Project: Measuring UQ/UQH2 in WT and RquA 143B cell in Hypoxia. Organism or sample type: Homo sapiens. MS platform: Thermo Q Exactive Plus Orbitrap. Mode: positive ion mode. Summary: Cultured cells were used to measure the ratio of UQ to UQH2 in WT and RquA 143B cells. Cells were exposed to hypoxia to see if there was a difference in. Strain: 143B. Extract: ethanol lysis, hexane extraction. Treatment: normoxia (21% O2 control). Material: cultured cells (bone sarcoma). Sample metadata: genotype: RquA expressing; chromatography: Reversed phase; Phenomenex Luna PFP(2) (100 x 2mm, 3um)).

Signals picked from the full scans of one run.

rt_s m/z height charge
284 889.678 4.1e4 -
284 688.625 5.9e4 -
284 617.580 7.9e4 -
285 626.614 1.0e5 -
285 658.652 6.1e4 -
285 616.635 1.7e5 1
285 699.547 7.8e4 -
285 678.486 3.6e4 -
285 880.685 3.4e4 1
286 882.714 4.3e4 1
286 653.638 3.5e4 -
286 634.638 1.7e5 -
286 704.548 7.7e4 -
286 627.489 7.4e4 1
286 658.662 6.5e4 -
286 731.481 5.7e4 -
286 680.576 3.5e4 -
286 750.514 8.8e4 -
286 920.670 3.4e4 1
286 817.619 3.3e4 -
286 837.626 5.8e4 -
287 679.588 7.6e4 -
287 722.517 6.2e4 -
287 812.580 4.8e4 -
288 816.614 6.2e4 -
288 644.603 3.9e4 -
288 704.566 8.4e4 -
288 722.496 6.4e4 -
288 788.881 5.4e4 -
288 817.644 4.9e4 -
288 640.643 1.4e5 1
288 606.617 5.7e4 -
288 823.733 3.8e4 -
288 842.658 3.7e4 -
288 826.707 3.6e4 -
289 643.653 4.8e4 -
289 660.627 1.5e5 -
289 682.608 5.2e4 -
289 603.599 4.5e4 -
289 841.738 1.3e5 -
289 661.632 7.7e4 1
289 658.647 5.5e4 -
290 998.291 5.4e4 1
290 822.735 6.2e4 -
290 606.632 6.1e4 -
290 814.575 7.6e4 -
290 658.663 6.0e4 1
291 638.656 1.5e5 1
291 607.552 5.6e4 -
291 658.643 5.0e4 -
291 865.662 4.3e4 -
291 917.663 3.6e4 -
292 805.579 3.7e4 -
292 830.557 1.1e5 -
292 712.531 4.3e4 -
292 726.572 3.4e4 -
292 816.607 1.2e5 -
292 864.668 1.0e5 -
292 750.643 5.2e4 -
292 892.685 3.4e4 -
293 605.535 1.8e5 -
293 814.589 1.6e5 -
293 842.655 7.8e4 -
293 779.572 4.1e4 -
293 694.567 1.2e5 -
293 846.631 6.0e4 -
293 803.669 5.0e4 -
293 645.542 1.6e5 1
293 856.580 1.4e5 -
293 722.515 8.0e4 -
293 660.666 7.7e4 -
293 817.635 7.2e4 -
293 709.384 6.4e4 -
293 865.651 6.2e4 -
293 852.691 5.3e4 -
293 843.645 5.1e4 -
293 681.414 4.3e4 -
293 641.636 4.2e4 -
293 902.657 4.1e4 -
293 789.902 3.6e4 -
293 853.681 3.4e4 -
293 812.607 1.9e5 -
293 704.578 1.8e5 -
293 838.626 1.5e5 -
293 861.625 1.1e5 -
293 858.589 5.8e4 1
293 826.692 5.4e4 -
293 646.640 5.2e4 -
293 722.601 4.7e4 -
293 840.597 4.6e4 -
293 753.549 4.4e4 -
293 890.669 3.7e4 -
293 815.579 7.8e4 -
293 878.688 4.5e4 1
293 847.643 3.7e4 -
293 662.647 3.6e4 -
294 696.627 1.1e5 -
294 826.682 5.6e4 -
294 711.392 5.1e4 -
294 805.585 4.4e4 -
294 686.584 1.9e5 1
294 842.641 5.9e4 -
294 803.654 3.6e4 -
294 788.898 5.1e4 -
294 861.628 6.8e4 -
294 697.634 6.3e4 -
295 605.532 3.4e4 -
295 615.187 5.7e4 -
295 648.855 5.4e4 1
295 841.726 4.8e4 -
295 676.650 3.7e4 -
295 891.695 4.6e4 -
295 817.631 4.4e4 -
295 840.566 3.3e4 -
295 630.404 6.0e4 -
295 750.546 5.4e4 -
295 739.560 3.8e4 -
295 676.662 4.5e4 -
295 841.750 4.2e4 -
295 849.683 3.4e4 -
296 648.402 4.0e4 -
296 631.537 3.7e4 -
296 727.581 7.7e4 -
296 649.546 4.2e4 -
296 815.579 4.0e4 -
296 693.681 3.8e4 1
296 788.880 4.8e4 -
296 862.702 7.3e4 -
296 603.527 6.6e4 -
296 815.676 3.7e4 -
296 801.653 3.9e4 -
297 636.626 1.5e5 1
297 704.571 8.7e4 -
298 739.555 3.7e4 -
298 617.640 5.8e4 -
298 654.638 3.8e4 -
298 668.657 4.2e4 -
298 643.660 3.8e4 -
298 739.545 3.4e4 -
299 611.615 1.0e5 -
299 788.889 5.0e4 -
299 686.451 3.6e4 -
299 658.651 9.4e4 1
299 816.641 7.1e4 -
299 646.622 6.5e4 -
300 608.582 5.1e4 -
300 815.682 4.0e4 -
300 698.562 8.5e4 1
301 816.629 6.7e4 1
301 910.728 1.0e5 1
301 886.658 3.5e4 -
301 912.738 3.5e4 -
302 681.483 6.6e4 -
302 776.634 5.3e4 -
302 881.709 4.3e4 -
302 887.673 3.6e4 -
302 669.537 4.7e4 -
302 702.533 3.8e4 -
303 673.632 3.7e4 -
303 617.646 5.3e4 -
304 814.619 9.3e4 -
304 704.561 7.6e4 -
304 816.600 6.9e4 -
304 646.635 8.9e4 -
304 660.655 3.9e4 -
305 628.619 1.9e5 -
305 616.632 1.3e5 1
305 609.582 1.0e5 -
305 728.521 7.8e4 1
305 776.657 6.6e4 -
305 875.666 5.8e4 1
305 815.576 3.6e4 -
305 684.629 1.3e5 1
305 801.657 3.8e4 -
305 647.642 3.5e4 -
305 852.688 1.5e5 1
305 874.664 7.2e4 -
305 739.548 4.2e4 -
305 846.650 3.3e4 -
305 751.557 6.8e4 -
305 865.669 4.8e4 -
305 686.439 3.8e4 -
306 617.638 3.5e4 -
307 814.616 7.8e4 -
307 816.628 6.9e4 -
308 601.613 1.4e5 1
308 788.882 5.5e4 -
308 608.571 5.3e4 -
308 660.655 5.0e4 -
308 865.659 4.2e4 -
308 849.673 3.7e4 -
308 843.665 3.5e4 -
308 620.630 1.4e5 1
309 617.590 5.9e4 -
309 866.683 4.1e4 -
309 864.634 4.5e4 -
310 666.688 1.0e5 1
310 843.690 4.6e4 -
310 709.519 3.6e4 -
310 629.630 1.1e5 -
310 728.526 6.2e4 -
310 942.748 5.0e4 1
310 664.654 4.9e4 -
310 639.656 1.1e5 -
311 698.642 1.7e5 -
311 640.641 1.3e5 -
311 704.577 7.6e4 -
311 776.631 5.9e4 -
311 699.646 8.2e4 1
311 728.553 7.2e4 -
312 843.696 4.5e4 -
312 727.572 9.8e4 -
312 728.537 7.3e4 -
312 781.620 6.1e4 -
312 753.548 4.1e4 -
312 869.706 3.5e4 -
312 629.633 7.4e4 -
312 850.665 3.9e4 -
312 817.660 4.3e4 -
312 660.661 1.6e5 -
313 661.669 6.1e4 -
313 730.543 5.5e4 -
313 606.632 5.7e4 -
314 752.555 7.3e4 -
314 728.521 5.6e4 -
314 817.645 4.6e4 -
314 726.599 7.2e4 -
314 776.656 6.9e4 -
314 688.602 6.3e4 1
314 753.562 5.3e4 -
314 602.618 7.1e4 -
314 842.673 5.1e4 -
314 863.677 4.2e4 -
314 650.873 3.4e4 -
315 813.612 3.7e4 -
315 865.685 1.6e5 1
316 862.630 5.0e4 -
316 628.623 2.0e5 -
316 628.377 6.0e4 1
316 606.618 5.4e4 -
316 802.673 5.3e4 -
316 863.686 4.7e4 -
316 656.642 3.8e4 1
316 849.673 3.5e4 -
316 815.577 3.3e4 -
316 814.618 8.9e4 -
316 621.641 3.4e4 -
317 608.641 2.0e5 1
317 816.601 6.5e4 -
318 752.538 5.9e4 1
318 646.638 4.4e4 -
319 801.659 3.4e4 -
319 616.631 1.4e5 -
319 817.628 3.8e4 -
320 606.633 6.3e4 -
320 617.644 6.1e4 -
320 698.615 4.0e4 1
320 708.530 7.3e4 -
320 776.632 6.6e4 -
320 816.603 6.0e4 -
320 704.577 1.0e5 -
320 641.647 6.3e4 -
320 643.660 3.7e4 -
321 863.679 4.3e4 -
321 814.636 1.0e5 -
321 730.541 6.0e4 -
322 878.700 9.1e4 1
322 932.706 3.5e4 1
322 776.656 6.0e4 -
323 802.647 4.2e4 -
323 817.626 3.7e4 -
323 814.636 8.8e4 -
323 638.649 4.5e4 -
323 617.632 4.2e4 -
323 602.607 6.0e4 -
323 815.650 4.3e4 -
323 892.816 3.8e4 -
324 654.667 4.3e4 -
324 814.617 1.0e5 -
324 865.725 1.0e5 -
324 647.654 1.1e5 -
324 776.631 6.0e4 -
325 653.663 1.5e5 -
325 871.734 7.5e4 -
325 686.646 4.3e4 -
325 666.676 4.1e4 -
325 872.739 4.8e4 -
325 864.724 1.4e5 -
325 648.636 9.6e4 -
325 622.654 6.7e4 1
325 866.762 6.0e4 -
325 887.696 4.9e4 -
325 867.796 4.0e4 -
325 606.618 4.7e4 -
326 814.618 8.3e4 -
326 602.619 9.5e4 1
326 730.545 5.8e4 -
326 817.629 4.4e4 -
326 643.662 4.2e4 -
326 620.637 3.5e4 -
326 849.657 3.6e4 -
327 892.818 4.3e4 -
327 776.655 6.3e4 -
327 897.740 5.1e4 -
327 813.594 4.4e4 -
327 802.650 4.0e4 -
328 849.673 3.4e4 -
328 817.644 4.1e4 -
328 872.742 3.5e4 -
328 649.630 3.5e4 -
328 601.448 3.5e4 -
328 600.456 6.6e4 -
328 638.641 4.8e4 -
329 802.671 4.5e4 -
329 866.798 3.8e4 -
329 638.649 3.8e4 -
330 817.624 4.1e4 -
330 814.636 9.9e4 -
331 802.649 3.9e4 -
331 638.654 3.5e4 -
332 816.601 6.1e4 -
332 776.634 5.7e4 -
332 863.670 3.6e4 -
332 621.632 3.5e4 -
332 814.619 9.5e4 -
332 602.606 6.8e4 1
332 702.524 3.4e4 -
333 704.564 8.2e4 -
333 776.655 6.5e4 -
333 817.635 3.7e4 -
333 842.676 4.9e4 -
333 864.661 4.7e4 -
334 646.650 5.8e4 -
334 817.645 4.4e4 -
334 629.634 9.9e4 -
334 606.619 5.1e4 -
335 887.674 3.9e4 -
335 638.677 5.7e4 -
336 642.658 8.2e4 -
336 704.565 7.5e4 -
336 662.679 1.2e5 1
336 602.604 5.8e4 -
336 817.634 3.9e4 -
336 729.520 3.5e4 -
336 656.505 5.0e4 -
336 702.526 3.3e4 -
336 700.661 8.0e4 1
337 887.663 6.9e4 1
337 602.610 6.8e4 -
337 852.710 1.6e5 -
337 886.644 8.5e4 -
337 870.673 8.1e4 1
337 644.503 4.1e4 -
337 698.553 3.9e4 1
337 848.352 4.1e4 1
337 847.687 3.3e4 -
337 849.029 4.6e4 1
337 848.962 4.3e4 1
337 842.653 3.7e4 -
338 616.638 1.9e5 1
338 725.554 4.3e4 -
338 864.656 6.3e4 -
338 730.540 5.7e4 -
338 853.709 3.9e4 -
340 704.581 7.7e4 -
340 816.598 6.6e4 -
340 788.886 3.8e4 -
340 606.619 5.3e4 1
340 817.646 4.1e4 -
340 899.760 3.6e4 1
340 638.647 3.6e4 -
340 813.605 4.6e4 -
341 603.522 3.5e4 -
341 602.614 6.5e4 -
341 842.675 4.7e4 -
342 863.669 3.6e4 -
342 776.633 5.8e4 -
342 788.880 3.8e4 1
343 646.638 3.8e4 -
343 730.539 5.0e4 -
343 802.675 4.6e4 1
343 628.621 1.7e5 -
343 816.604 7.1e4 -
344 842.675 5.0e4 -
344 816.626 7.2e4 1
345 709.549 5.4e4 -
345 638.637 3.7e4 -
345 892.552 6.9e4 -
346 638.647 3.4e4 -
346 839.637 4.1e4 -
346 815.620 4.0e4 -
346 893.554 3.8e4 -
346 788.894 3.4e4 -
347 646.639 3.8e4 -
347 815.676 3.5e4 -
347 730.542 5.4e4 -
348 802.676 4.1e4 -
348 628.629 1.7e5 1
348 730.556 4.6e4 -
348 788.881 4.3e4 -
